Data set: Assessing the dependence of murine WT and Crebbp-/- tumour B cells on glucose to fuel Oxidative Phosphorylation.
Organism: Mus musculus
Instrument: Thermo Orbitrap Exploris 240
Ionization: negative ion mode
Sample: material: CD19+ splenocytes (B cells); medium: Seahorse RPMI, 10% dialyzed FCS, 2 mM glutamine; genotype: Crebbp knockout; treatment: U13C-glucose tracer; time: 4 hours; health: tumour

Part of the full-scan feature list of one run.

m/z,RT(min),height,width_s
91.031,3.53,1.4e5,15
90.028,3.53,1.1e5,16
220.936,3.53,7.5e4,184
350.095,3.53,4.5e4,114
169.098,3.55,7.0e5,19
199.038,3.55,1.2e5,15
80.965,3.56,7.4e5,7
343.063,3.56,1.3e5,30
302.001,3.56,4.6e4,28
165.058,3.58,1.2e5,6
232.925,3.58,7.3e4,46
94.982,3.59,5.1e4,6
156.963,3.61,7.6e5,6
158.959,3.63,8.3e4,9
338.037,3.64,9.9e4,9
166.050,3.64,6.0e4,50
411.090,3.64,5.1e4,33
186.104,3.66,8.0e5,5
164.072,3.66,6.8e5,11
147.045,3.66,6.2e4,11
375.160,3.66,3.7e4,11
80.965,3.67,8.0e5,6
92.035,3.69,5.9e5,5
79.957,3.70,7.9e4,10
243.062,3.70,4.3e4,11
311.075,3.72,4.1e4,8
306.058,3.74,5.8e4,10
189.004,3.74,4.3e4,34
91.040,3.75,1.9e5,17
444.199,3.77,2.2e5,16
297.280,3.77,4.2e4,180
251.032,3.78,2.0e5,11
165.058,3.78,1.0e5,8
236.005,3.78,4.4e4,17
273.076,3.80,6.1e5,11
146.966,3.80,2.2e5,9
339.927,3.80,8.2e4,9
300.026,3.80,4.7e4,241
462.120,3.80,4.0e4,9
235.954,3.81,2.5e5,16
313.931,3.81,1.3e5,14
484.164,3.81,8.8e4,10
106.041,3.85,2.1e5,4
128.035,3.89,5.1e5,8
165.058,3.92,1.1e5,9
166.060,3.92,3.9e4,49
79.957,3.94,8.4e4,6
360.071,3.97,7.2e4,15
365.088,3.97,5.0e4,19
169.098,3.99,5.8e5,7
126.905,3.99,2.4e5,13
152.002,3.99,1.7e5,11
235.039,3.99,3.9e4,12
149.108,4.00,6.2e5,39
170.997,4.02,7.3e5,15
80.965,4.03,7.9e5,13
426.135,4.05,1.3e5,16
489.034,4.05,9.6e4,15
238.091,4.05,4.9e4,9
659.267,4.06,8.7e4,15
475.190,4.06,8.6e4,12
497.172,4.06,7.5e4,9
299.066,4.06,5.0e4,14
413.053,4.08,9.2e4,16
130.042,4.08,4.1e4,13
470.161,4.09,3.9e4,14
448.179,4.11,6.0e5,17
259.073,4.11,2.6e5,17
237.088,4.11,1.2e5,13
437.053,4.11,5.7e4,14
170.997,4.13,8.1e5,11
412.057,4.13,7.8e4,15
312.972,4.13,4.2e4,40
194.906,4.17,3.9e5,32
106.041,4.17,3.5e5,5
272.883,4.17,8.3e4,14
123.056,4.17,3.9e4,20
388.116,4.19,4.2e4,17
155.010,4.22,1.6e5,14
140.986,4.22,1.1e5,11
80.965,4.23,7.7e5,8
73.030,4.23,5.3e5,22
317.079,4.23,1.4e5,16
550.211,4.23,6.4e4,13
150.017,4.23,6.0e4,19
279.060,4.23,6.0e4,11
169.098,4.25,5.8e5,14
339.123,4.25,3.4e5,17
165.058,4.25,1.1e5,7
111.020,4.25,9.4e4,15
379.978,4.25,6.7e4,19
302.001,4.27,7.3e5,19
106.041,4.28,2.9e5,4
83.025,4.28,1.1e5,7
82.042,4.28,4.3e4,22
190.010,4.28,4.1e4,20
80.965,4.30,7.9e5,7
130.087,4.30,7.8e5,7
303.000,4.30,6.7e4,17
170.997,4.31,7.7e5,17
220.093,4.31,1.4e5,16
303.997,4.31,6.2e4,19
303.004,4.33,4.8e4,18
304.053,4.34,6.0e4,13
169.098,4.36,7.2e5,7
147.030,4.39,3.9e4,40
79.957,4.45,9.2e4,82
165.058,4.48,1.1e5,14
166.049,4.48,5.6e4,11
348.091,4.50,6.5e4,17
248.057,4.52,7.1e4,14
202.108,4.52,7.0e4,16
270.102,4.53,3.2e5,17
624.284,4.53,8.6e4,15
264.109,4.53,5.7e4,15
158.119,4.55,5.2e4,14
160.098,4.55,4.5e4,16
453.152,4.55,4.2e4,18
144.975,4.56,3.9e4,30
106.041,4.58,1.8e5,9
124.991,4.66,5.2e5,14
165.058,4.66,1.3e5,6
178.072,4.67,1.9e5,15
166.050,4.67,6.0e4,29
187.072,4.69,1.2e5,16
146.046,4.69,5.9e4,21
283.133,4.69,5.6e4,16
116.072,4.70,1.7e5,17
166.041,4.70,4.3e4,165
145.053,4.72,8.8e4,13
538.247,4.72,7.2e4,17
408.200,4.72,4.1e4,13
238.095,4.73,1.9e5,13
301.090,4.73,1.2e5,13
235.085,4.73,6.7e4,13
209.024,4.73,5.5e4,12
130.087,4.75,7.3e5,11
298.080,4.75,4.2e4,10
189.040,4.76,3.6e5,16
304.053,4.76,6.1e4,14
176.010,4.78,1.3e5,94
80.965,4.80,7.7e5,12
165.058,4.80,1.1e5,8
470.009,4.84,1.7e5,186
296.114,4.84,3.9e4,62
165.058,4.89,1.1e5,11
80.965,4.90,7.6e5,4
106.041,4.90,1.7e5,4
91.030,4.90,4.6e4,73
102.020,4.92,5.9e4,21
322.009,4.94,2.3e5,13
148.044,4.95,3.0e5,13
410.042,4.95,1.2e5,202
185.112,4.95,3.9e4,215
681.097,4.97,4.4e4,82
471.009,4.97,3.9e4,119
359.132,4.98,6.2e4,10
80.965,5.00,7.8e5,12
392.031,5.00,8.4e4,196
314.128,5.00,4.2e4,12
411.090,5.01,1.1e5,93
298.914,5.01,1.0e5,97
491.991,5.03,7.9e4,83
169.098,5.05,8.1e5,12
185.022,5.06,3.9e4,14
165.058,5.11,1.0e5,5
206.077,5.11,4.7e4,15
412.074,5.11,4.1e4,59
165.058,5.19,1.1e5,7
169.098,5.20,8.1e5,11
625.258,5.20,5.4e4,12
414.170,5.22,2.3e5,12
225.065,5.22,9.2e4,11
377.048,5.22,9.0e4,13
203.082,5.23,7.3e5,9
106.041,5.23,2.2e5,4
392.126,5.23,5.1e4,12
358.880,5.25,4.8e4,92
137.036,5.26,4.1e4,23
280.903,5.31,4.1e4,117
80.965,5.34,8.1e5,10
136.991,5.34,8.9e4,149
372.971,5.37,1.1e5,114
380.186,5.40,7.5e4,108
242.078,5.42,6.3e4,11
175.061,5.42,3.7e4,225
96.977,5.48,1.3e5,194
358.142,5.48,4.8e4,87
414.876,5.48,4.3e4,106
173.957,5.50,1.2e5,81
122.968,5.51,4.7e4,86
139.007,5.53,3.2e5,147
154.947,5.53,2.1e5,76
312.972,5.53,6.3e4,65
130.023,5.53,3.8e4,75
343.063,5.54,3.5e5,105
106.041,5.54,2.9e5,6
173.057,5.54,1.7e5,16
174.955,5.54,8.3e4,76
166.059,5.54,6.6e4,172
